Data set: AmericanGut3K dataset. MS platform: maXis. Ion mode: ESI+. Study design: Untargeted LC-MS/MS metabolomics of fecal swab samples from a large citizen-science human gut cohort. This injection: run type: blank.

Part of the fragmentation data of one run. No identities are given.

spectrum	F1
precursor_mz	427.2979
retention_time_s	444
#m/z;相対強度
100.008;5.8
203.840;5.4
241.880;8.1
269.788;8.8
316.071;8.5
338.767;9.5
424.480;6.4
427.301;100.0
//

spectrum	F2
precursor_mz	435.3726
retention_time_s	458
#m/z;相対強度
85.098;9.4
98.983;100.0
116.989;14.8
133.103;7.3
158.125;8.1
178.995;6.5
267.171;6.2
290.146;6.5
337.255;10.4
393.192;6.2
//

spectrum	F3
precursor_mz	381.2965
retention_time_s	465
#m/z;相対強度
97.066;8.0
145.042;6.9
171.124;7.5
172.106;6.6
265.163;7.7
330.922;7.2
337.222;7.7
338.264;6.3
358.138;7.2
381.294;100.0
//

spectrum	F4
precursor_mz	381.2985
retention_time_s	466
#m/z;相対強度
90.056;7.0
114.121;8.5
125.101;11.9
142.121;7.9
281.275;7.6
333.918;10.9
338.336;15.5
361.265;7.0
366.324;7.9
381.296;100.0
//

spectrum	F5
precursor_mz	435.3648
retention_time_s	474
#m/z;相対強度
98.962;10.1
98.983;100.0
99.078;4.8
117.004;5.0
149.092;4.8
164.989;5.9
213.002;4.7
267.173;14.4
396.201;5.7
433.289;5.0
//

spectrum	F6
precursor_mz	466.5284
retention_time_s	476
#m/z;相対強度
225.044;7.8
227.038;8.2
283.177;8.5
298.096;6.5
300.051;6.1
351.188;6.5
377.235;5.4
405.245;6.8
462.318;12.9
466.533;100.0
//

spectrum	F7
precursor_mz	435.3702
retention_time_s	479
#m/z;相対強度
98.983;100.0
99.118;5.7
138.987;5.7
180.977;7.0
190.966;15.0
213.019;5.7
267.163;13.5
332.797;9.7
350.218;7.0
433.170;6.0
//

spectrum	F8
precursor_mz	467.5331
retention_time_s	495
#m/z;相対強度
157.121;18.2
227.021;18.2
242.269;22.3
314.052;16.5
376.299;15.7
408.460;14.0
442.804;15.7
465.306;17.4
465.377;41.3
467.532;100.0
//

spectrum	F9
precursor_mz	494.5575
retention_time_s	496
#m/z;相対強度
87.044;78.8
133.083;84.9
157.123;69.7
158.130;72.7
159.118;69.7
162.911;100.0
258.239;100.0
267.178;72.7
435.356;97.0
492.548;75.8
//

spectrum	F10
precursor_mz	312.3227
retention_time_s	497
#m/z;相対強度
114.094;7.4
128.107;6.2
141.011;5.2
295.182;5.2
310.244;10.2
310.316;8.3
312.326;100.0
//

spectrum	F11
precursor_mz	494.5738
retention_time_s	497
#m/z;相対強度
81.071;7.7
87.045;7.7
89.060;10.3
93.068;10.0
117.092;7.4
241.190;9.7
242.283;9.7
243.290;8.3
283.172;15.7
494.568;100.0
//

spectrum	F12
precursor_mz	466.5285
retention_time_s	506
#m/z;相対強度
89.059;13.1
133.084;13.3
219.135;9.6
285.017;8.1
301.066;6.7
317.203;6.2
351.109;7.4
359.700;9.6
416.949;9.6
466.531;100.0
//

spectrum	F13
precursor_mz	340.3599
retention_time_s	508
#m/z;相対強度
100.072;11.6
110.102;7.1
135.122;7.1
139.115;10.0
179.186;7.6
223.250;7.3
240.216;7.6
254.251;8.7
321.315;22.3
338.341;100.0
//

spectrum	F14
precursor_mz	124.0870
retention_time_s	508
#m/z;相対強度
83.058;5.3
124.085;100.0
//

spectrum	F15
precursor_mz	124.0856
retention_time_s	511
#m/z;相対強度
84.070;4.7
124.085;100.0
//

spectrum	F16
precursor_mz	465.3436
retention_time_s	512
#m/z;相対強度
87.045;48.1
89.059;94.4
225.044;87.1
281.050;46.3
283.167;59.3
299.064;100.0
299.241;48.1
301.056;51.9
401.048;59.3
426.308;48.1
//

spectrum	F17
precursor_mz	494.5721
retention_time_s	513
#m/z;相対強度
98.984;100.0
99.081;92.3
117.077;50.0
149.136;53.8
157.143;63.4
172.130;44.2
270.325;59.6
325.283;50.0
327.200;48.1
492.270;51.9
//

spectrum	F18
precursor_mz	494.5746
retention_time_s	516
#m/z;相対強度
98.980;100.0
116.989;49.1
151.077;56.6
214.152;43.4
267.169;86.8
283.162;45.3
435.283;60.4
436.357;56.6
457.375;60.4
492.327;56.6
//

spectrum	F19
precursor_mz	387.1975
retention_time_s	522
#m/z;相対強度
81.069;9.5
97.065;12.2
295.200;6.1
312.314;9.2
333.825;10.2
335.282;13.9
385.213;8.5
385.254;8.8
385.288;14.2
387.198;100.0
//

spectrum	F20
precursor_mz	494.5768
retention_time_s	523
#m/z;相対強度
87.041;51.1
97.094;67.4
98.983;100.0
135.109;65.3
171.016;65.3
228.173;53.1
366.717;55.1
375.196;53.1
491.241;57.2
491.298;61.3
//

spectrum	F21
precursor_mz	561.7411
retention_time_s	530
#m/z;相対強度
87.042;17.2
281.293;11.4
282.278;68.5
299.301;11.1
309.326;10.9
310.309;100.0
311.311;14.1
327.338;19.6
559.383;26.9
559.522;9.6
//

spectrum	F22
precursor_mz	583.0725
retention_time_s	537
#m/z;相対強度
81.033;75.0
282.276;100.0
283.277;98.6
302.715;51.4
324.282;66.6
363.071;65.3
389.261;54.1
419.221;62.5
475.180;55.5
581.541;54.1
//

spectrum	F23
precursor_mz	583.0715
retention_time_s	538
#m/z;相対強度
87.023;22.2
117.091;49.3
272.235;22.2
280.268;25.7
281.291;25.0
282.281;100.0
324.279;39.6
448.325;22.2
558.015;23.6
581.561;47.9
//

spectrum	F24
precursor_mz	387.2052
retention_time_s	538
#m/z;相対強度
98.983;36.2
149.130;41.4
161.131;27.6
171.160;67.2
181.086;29.3
200.104;41.4
239.123;41.4
341.198;53.4
385.252;100.0
//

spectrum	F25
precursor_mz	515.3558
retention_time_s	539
#m/z;相対強度
133.106;8.9
149.057;10.5
156.091;9.2
195.136;10.2
233.015;10.2
238.862;12.4
257.262;15.9
347.257;9.6
512.496;17.2
515.356;100.0
//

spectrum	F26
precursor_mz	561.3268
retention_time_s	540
#m/z;相対強度
281.292;12.2
282.279;83.8
283.283;2.0
299.305;13.3
309.324;8.8
310.310;100.0
311.316;3.3
327.335;13.5
559.380;7.2
561.323;8.5
//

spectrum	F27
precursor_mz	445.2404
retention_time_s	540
#m/z;相対強度
166.095;8.4
205.108;7.0
225.046;8.4
317.139;8.1
360.031;9.8
399.229;6.7
400.983;7.8
443.284;15.1
443.329;43.3
445.239;100.0
//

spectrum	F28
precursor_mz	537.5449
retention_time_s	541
#m/z;相対強度
88.048;5.6
139.029;6.3
170.086;7.6
224.056;9.0
280.268;6.1
281.285;10.8
282.278;100.0
283.282;20.4
284.297;21.8
355.074;6.3
//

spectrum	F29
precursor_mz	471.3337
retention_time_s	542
#m/z;相対強度
98.982;8.2
183.202;8.8
246.088;10.7
282.976;7.2
283.278;8.8
285.110;12.6
414.175;11.3
468.389;7.2
468.550;11.6
471.329;100.0
//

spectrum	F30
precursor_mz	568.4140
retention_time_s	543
#m/z;相対強度
281.296;15.1
282.277;100.0
283.283;19.1
299.304;21.2
309.327;15.6
310.311;97.7
311.313;32.7
327.335;15.3
565.567;98.3
566.571;46.0
//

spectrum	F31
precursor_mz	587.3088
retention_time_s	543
#m/z;相対強度
87.045;28.4
215.148;30.0
244.167;33.1
419.120;37.7
475.188;53.1
555.367;27.7
558.038;31.5
585.423;27.7
585.494;33.9
587.308;100.0
//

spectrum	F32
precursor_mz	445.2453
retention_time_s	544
#m/z;相対強度
123.113;27.2
163.071;27.2
199.074;29.1
246.073;28.2
299.136;31.1
322.994;27.2
429.098;30.1
442.333;32.0
443.291;43.7
443.335;100.0
//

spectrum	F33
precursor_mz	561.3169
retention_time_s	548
#m/z;相対強度
124.085;13.3
281.295;16.2
282.278;96.4
299.306;18.6
309.324;11.2
310.309;100.0
311.317;12.6
559.375;40.1
559.528;11.6
561.322;35.5
//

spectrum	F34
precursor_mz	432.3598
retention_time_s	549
#m/z;相対強度
98.983;100.0
119.089;5.0
145.103;5.0
167.069;16.7
169.087;6.0
207.106;5.5
267.164;8.8
429.280;5.1
430.282;5.2
432.355;19.2
//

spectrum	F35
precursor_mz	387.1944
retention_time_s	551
#m/z;相対強度
206.197;6.2
209.022;6.0
217.033;8.7
222.113;6.2
303.122;6.2
339.345;10.2
371.227;5.6
385.256;27.9
385.294;11.9
387.199;100.0
//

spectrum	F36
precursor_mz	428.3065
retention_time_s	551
#m/z;相対強度
104.043;33.0
111.116;33.0
137.049;34.0
145.085;33.0
167.066;84.6
193.084;38.2
258.278;28.9
264.846;30.9
361.271;32.0
428.312;100.0
//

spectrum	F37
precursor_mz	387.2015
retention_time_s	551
#m/z;相対強度
191.185;7.7
225.047;6.2
303.200;11.2
304.300;10.0
338.335;8.3
339.340;15.9
341.197;8.3
385.255;31.0
385.291;32.2
387.198;100.0
//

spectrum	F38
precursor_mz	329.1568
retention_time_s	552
#m/z;相対強度
88.073;5.5
97.100;4.4
107.047;5.2
112.090;9.7
162.904;6.0
283.154;7.6
327.128;4.4
327.239;12.8
329.155;100.0
//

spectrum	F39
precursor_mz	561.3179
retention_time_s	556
#m/z;相対強度
151.110;11.4
263.187;10.7
281.293;22.1
282.278;78.7
299.304;13.1
310.312;50.6
311.319;13.9
327.337;14.1
559.382;100.0
561.325;94.3
//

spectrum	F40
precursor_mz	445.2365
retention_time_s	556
#m/z;相対強度
85.103;8.1
199.121;7.1
299.157;6.8
342.992;9.6
399.236;8.8
439.840;5.0
443.292;12.6
443.329;24.9
443.396;6.5
445.238;100.0
//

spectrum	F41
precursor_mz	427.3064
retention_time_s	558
#m/z;相対強度
165.084;6.4
250.060;5.1
282.082;5.1
289.916;5.9
314.154;8.9
408.295;8.4
425.172;5.9
425.368;5.6
425.401;5.1
427.304;100.0
//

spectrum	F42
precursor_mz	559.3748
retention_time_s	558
#m/z;相対強度
87.047;6.5
140.068;4.8
203.143;6.2
273.195;5.1
319.039;4.8
345.744;5.3
473.283;5.9
517.307;5.1
557.365;6.1
559.378;100.0
//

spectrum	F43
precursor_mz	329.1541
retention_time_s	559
#m/z;相対強度
97.100;8.2
184.027;8.5
200.011;11.4
243.082;9.1
282.290;14.1
283.149;10.5
283.177;8.8
286.967;9.1
327.215;11.1
329.154;100.0
//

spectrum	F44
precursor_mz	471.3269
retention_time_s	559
#m/z;相対強度
77.002;9.6
80.058;10.3
111.121;8.7
311.294;7.7
369.079;11.6
466.789;7.1
468.339;13.5
469.202;9.0
469.318;10.0
471.326;100.0
//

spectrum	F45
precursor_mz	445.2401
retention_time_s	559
#m/z;相対強度
89.058;6.9
199.132;5.6
210.986;6.3
237.071;6.0
310.248;5.4
374.836;5.4
388.220;7.1
443.273;9.1
443.335;25.4
445.241;100.0
//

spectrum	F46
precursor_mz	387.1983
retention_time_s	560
#m/z;相対強度
190.898;6.1
223.062;5.1
243.079;4.6
247.241;5.7
271.217;5.3
283.143;6.8
341.197;16.3
385.247;10.8
385.288;14.0
387.198;100.0
//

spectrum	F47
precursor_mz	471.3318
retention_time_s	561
#m/z;相対強度
99.082;7.3
153.129;7.8
227.218;8.3
347.321;6.8
379.121;10.1
467.560;6.6
468.550;8.8
469.308;8.1
469.342;8.3
471.329;100.0
//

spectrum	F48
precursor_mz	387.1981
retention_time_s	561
#m/z;相対強度
217.928;7.4
223.089;7.2
237.137;6.9
283.151;10.7
304.952;6.7
341.195;11.6
342.197;8.3
385.251;21.3
385.322;6.2
387.196;100.0
//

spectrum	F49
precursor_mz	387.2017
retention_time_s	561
#m/z;相対強度
168.065;4.8
232.982;6.5
299.142;4.6
338.355;5.9
341.191;12.2
368.263;5.0
385.252;21.3
385.294;7.2
385.342;8.6
387.198;100.0
//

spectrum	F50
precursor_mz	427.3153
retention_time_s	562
#m/z;相対強度
85.098;87.8
90.974;72.7
113.094;78.8
125.089;60.6
144.096;100.0
189.034;87.8
335.298;69.7
407.356;84.9
409.108;63.6
425.458;66.7
//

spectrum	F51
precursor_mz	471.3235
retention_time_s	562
#m/z;相対強度
101.060;7.8
119.085;6.1
173.018;3.9
305.159;8.7
323.130;5.0
467.268;4.5
468.281;4.1
468.530;7.4
469.200;5.4
471.328;100.0
//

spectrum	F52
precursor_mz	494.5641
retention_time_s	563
#m/z;相対強度
89.058;7.1
98.983;9.6
133.085;5.4
151.101;3.6
157.129;4.3
181.090;3.0
242.285;3.0
270.319;4.1
418.125;3.3
494.564;100.0
//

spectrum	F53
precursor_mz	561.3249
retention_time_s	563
#m/z;相対強度
136.943;7.1
282.274;37.2
283.282;16.9
310.311;22.1
515.316;8.4
520.582;8.0
559.307;8.0
559.382;61.3
559.515;23.8
561.322;100.0
//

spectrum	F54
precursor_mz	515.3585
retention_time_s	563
#m/z;相対強度
134.989;5.1
159.063;7.1
168.921;5.5
191.903;4.5
226.950;4.5
359.194;4.9
390.673;5.7
455.250;4.9
512.510;8.7
515.355;100.0
//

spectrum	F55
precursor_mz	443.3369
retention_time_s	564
#m/z;相対強度
106.020;15.1
175.137;17.3
272.283;16.2
274.088;16.2
341.187;20.7
399.235;51.4
424.352;25.1
441.137;14.5
441.286;22.9
443.331;100.0
//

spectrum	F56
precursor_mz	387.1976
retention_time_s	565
#m/z;相対強度
95.088;7.2
214.170;10.7
223.065;10.7
255.092;9.9
341.191;9.6
342.190;9.9
342.256;7.2
385.256;61.7
385.293;12.8
387.198;100.0
//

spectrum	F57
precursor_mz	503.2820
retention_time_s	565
#m/z;相対強度
87.043;6.7
115.035;5.1
162.908;5.8
165.925;4.7
204.128;5.2
380.025;5.2
457.280;10.5
458.281;5.8
501.371;9.9
503.283;100.0
//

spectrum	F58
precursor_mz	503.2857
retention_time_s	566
#m/z;相対強度
84.043;7.6
235.165;6.7
292.244;11.2
315.214;6.9
357.206;6.9
457.274;19.5
459.282;8.6
501.327;11.9
501.394;10.5
503.282;100.0
//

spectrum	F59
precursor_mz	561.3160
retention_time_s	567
#m/z;相対強度
281.302;9.4
282.275;30.4
310.312;66.5
311.324;11.9
338.343;9.6
357.192;10.5
515.324;19.4
544.504;11.2
559.378;100.0
559.519;26.5
//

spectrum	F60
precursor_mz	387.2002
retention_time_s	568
#m/z;相対強度
109.062;6.3
227.028;7.3
240.236;6.6
311.225;8.1
322.994;7.3
330.871;6.6
341.191;16.1
385.254;44.1
385.288;16.8
387.198;100.0
//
